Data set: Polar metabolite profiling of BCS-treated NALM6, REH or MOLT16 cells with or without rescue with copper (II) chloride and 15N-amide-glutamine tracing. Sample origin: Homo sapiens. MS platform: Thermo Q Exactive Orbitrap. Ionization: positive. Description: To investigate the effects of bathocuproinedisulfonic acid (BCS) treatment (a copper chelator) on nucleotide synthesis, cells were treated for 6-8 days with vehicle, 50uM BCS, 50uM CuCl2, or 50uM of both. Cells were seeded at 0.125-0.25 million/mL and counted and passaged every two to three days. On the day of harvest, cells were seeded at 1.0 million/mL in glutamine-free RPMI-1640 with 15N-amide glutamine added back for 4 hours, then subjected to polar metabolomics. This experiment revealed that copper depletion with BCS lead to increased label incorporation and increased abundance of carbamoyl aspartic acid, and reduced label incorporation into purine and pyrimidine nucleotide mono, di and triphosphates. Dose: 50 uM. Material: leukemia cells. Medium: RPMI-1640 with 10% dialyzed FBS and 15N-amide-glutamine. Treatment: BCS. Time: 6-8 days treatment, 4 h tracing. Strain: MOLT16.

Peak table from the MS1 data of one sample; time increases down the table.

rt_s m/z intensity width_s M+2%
547 393.290 1.2e5 16 -
549 148.061 8.4e5 13 -
549 170.057 8.3e5 16 -
549 136.062 6.6e5 18 -
549 355.067 5.6e5 32 -
549 130.063 5.0e5 10 -
549 130.043 4.8e5 18 -
549 118.079 4.4e5 12 -
549 686.093 4.1e5 10 -
549 180.113 3.4e5 76 -
549 266.086 3.3e5 26 -
549 236.076 3.3e5 19 -
549 73.790 3.1e5 9 -
549 192.087 3.1e5 16 -
549 295.138 2.9e5 6 -
549 98.067 1.7e5 38 -
549 163.112 1.5e5 21 -
549 73.789 1.2e5 13 -
550 123.055 7.4e5 24 -
550 201.051 4.1e5 15 -
550 111.079 3.6e5 13 -
550 95.060 3.5e5 25 -
550 364.097 1.8e5 16 -
551 123.079 1.1e6 13 -
551 148.067 9.2e5 13 -
551 195.136 4.2e5 19 -
551 508.123 3.6e5 9 -
551 164.101 3.4e5 7 -
551 141.085 3.2e5 47 -
551 437.092 3.1e5 10 -
551 96.068 3.0e5 29 -
551 149.095 2.8e5 47 -
551 135.081 2.8e5 21 -
551 71.061 2.3e5 25 -
553 360.060 7.8e5 7 -
553 124.093 6.7e5 16 -
553 377.086 4.1e5 6 -
553 416.066 2.5e5 22 -
553 162.090 2.4e5 16 -
553 312.003 1.9e5 21 -
553 124.101 1.8e5 28 -
553 124.073 1.8e5 22 -
553 183.040 1.8e5 21 -
553 82.048 1.5e5 7 -
553 136.112 1.4e5 37 -
553 124.124 1.3e5 13 -
553 531.158 1.1e5 7 -
554 130.011 1.8e5 10 -
556 148.068 1.0e6 16 -
557 351.054 5.7e5 13 -
557 473.119 4.9e5 15 -
557 219.061 3.1e5 24 -
557 353.070 2.8e5 7 -
557 101.067 1.5e5 41 -
557 109.063 1.5e5 24 -
557 120.045 1.4e5 29 -
559 220.081 9.1e5 9 -
559 95.013 8.9e5 9 -
559 174.090 8.0e5 7 -
559 166.109 6.3e5 25 -
559 209.077 6.1e5 16 -
559 202.109 5.8e5 16 -
559 156.066 4.9e5 9 -
559 114.103 4.5e5 7 -
559 246.097 4.3e5 12 -
559 234.061 4.0e5 21 -
559 121.064 3.1e5 41 -
559 263.123 2.2e5 15 -
559 386.092 2.1e5 15 -
559 80.050 2.1e5 13 -
559 243.097 2.0e5 22 -
559 164.083 2.0e5 22 -
559 113.023 2.0e5 22 -
559 181.991 1.4e5 19 -
560 130.098 1.0e6 6 -
560 113.071 7.7e5 9 -
560 113.108 6.9e5 7 -
560 89.071 6.3e5 12 -
560 142.098 5.9e5 9 -
560 202.072 5.9e5 9 -
560 102.066 5.8e5 10 -
560 134.058 5.2e5 12 -
560 161.082 5.0e5 18 -
560 117.066 4.9e5 6 -
560 90.055 4.4e5 15 -
560 169.109 4.2e5 9 -
560 370.096 4.0e5 12 -
560 116.071 3.7e5 7 -
560 74.024 3.6e5 15 -
560 100.039 2.8e5 9 -
560 182.093 2.5e5 6 -
560 245.113 2.5e5 10 -
560 158.093 2.3e5 19 -
560 156.113 2.3e5 26 -
560 159.077 2.2e5 7 -
560 184.108 1.8e5 13 -
560 72.044 1.1e5 18 -
562 230.066 5.3e5 16 -
562 136.040 3.3e5 47 -
562 159.029 2.5e5 19 -
562 139.087 1.9e5 47 -
562 285.107 1.3e5 13 -
562 208.119 1.1e5 9 -
563 394.077 8.0e5 22 -
563 493.111 4.7e5 12 -
563 259.092 4.4e5 21 -
563 313.011 3.8e5 22 -
563 381.113 2.3e5 29 -
563 393.082 2.3e5 19 -
563 360.149 2.1e5 18 -
563 391.047 2.0e5 12 -
563 384.076 1.7e5 12 -
563 255.016 1.6e5 18 -
563 199.145 1.3e5 21 -
566 116.034 8.4e5 13 -
566 365.081 3.6e5 12 -
566 135.081 2.5e5 24 -
566 447.105 2.1e5 10 -
566 379.086 1.9e5 23 -
566 170.044 1.6e5 21 -
566 164.056 1.1e5 12 -
568 231.097 1.1e6 6 -
568 322.075 1.0e6 12 -
568 276.070 9.6e5 10 -
568 382.041 9.4e5 6 -
568 303.081 8.6e5 7 -
568 215.067 8.5e5 10 -
568 210.061 8.4e5 22 -
568 230.027 7.9e5 6 -
568 188.056 7.6e5 13 -
568 309.064 7.1e5 12 -
568 365.104 7.0e5 10 -
568 265.102 6.8e5 6 -
568 316.063 6.6e5 9 -
568 441.162 6.6e5 9 -
568 203.103 6.5e5 6 -
568 217.082 6.4e5 6 -
568 291.081 6.4e5 9 -
568 433.108 5.9e5 6 -
568 167.045 5.8e5 6 -
568 290.097 5.6e5 12 -
568 213.087 5.6e5 6 -
568 231.061 5.2e5 7 -
568 351.042 5.2e5 9 -
568 375.039 5.1e5 12 -
568 219.098 5.1e5 7 -
568 256.092 5.1e5 7 -
568 227.066 5.0e5 9 -
568 99.068 4.9e5 13 -
568 195.077 4.9e5 7 -
568 373.036 4.9e5 19 -
568 143.082 4.9e5 6 -
568 201.088 4.7e5 10 -
568 337.086 4.7e5 6 -
568 286.102 4.5e5 9 -
568 361.084 4.4e5 6 -
568 399.012 4.4e5 6 -
568 124.051 4.4e5 13 -
568 272.087 4.4e5 7 -
568 155.046 4.4e5 10 -
568 197.056 4.3e5 13 -
568 248.076 4.3e5 13 -
568 158.154 4.2e5 15 -
568 375.052 4.1e5 4 -
568 276.998 4.0e5 9 -
568 363.114 3.9e5 13 -
568 260.076 3.9e5 7 -
568 289.102 3.8e5 12 -
568 170.093 3.8e5 6 -
568 214.033 3.8e5 7 -
568 399.032 3.8e5 10 -
568 213.048 3.8e5 9 -
568 551.074 3.7e5 9 -
568 173.092 3.6e5 7 -
568 157.061 3.6e5 16 -
568 123.067 3.6e5 9 -
568 304.065 3.5e5 25 -
568 361.182 3.5e5 13 -
568 264.071 3.3e5 18 -
568 296.096 3.3e5 16 -
568 320.108 3.2e5 7 -
568 172.061 3.2e5 18 -
568 217.046 3.2e5 7 -
568 277.102 3.2e5 22 -
568 179.045 3.1e5 10 -
568 214.071 3.1e5 18 -
568 137.035 3.0e5 12 -
568 345.042 3.0e5 7 -
568 153.066 3.0e5 7 -
568 287.086 2.9e5 6 -
568 222.097 2.9e5 18 -
568 189.087 2.8e5 21 -
568 319.076 2.8e5 10 -
568 271.092 2.8e5 28 -
568 273.071 2.8e5 22 -
568 141.077 2.8e5 13 -
568 204.087 2.8e5 21 -
568 430.090 2.7e5 21 -
568 229.082 2.7e5 19 -
568 193.109 2.7e5 16 -
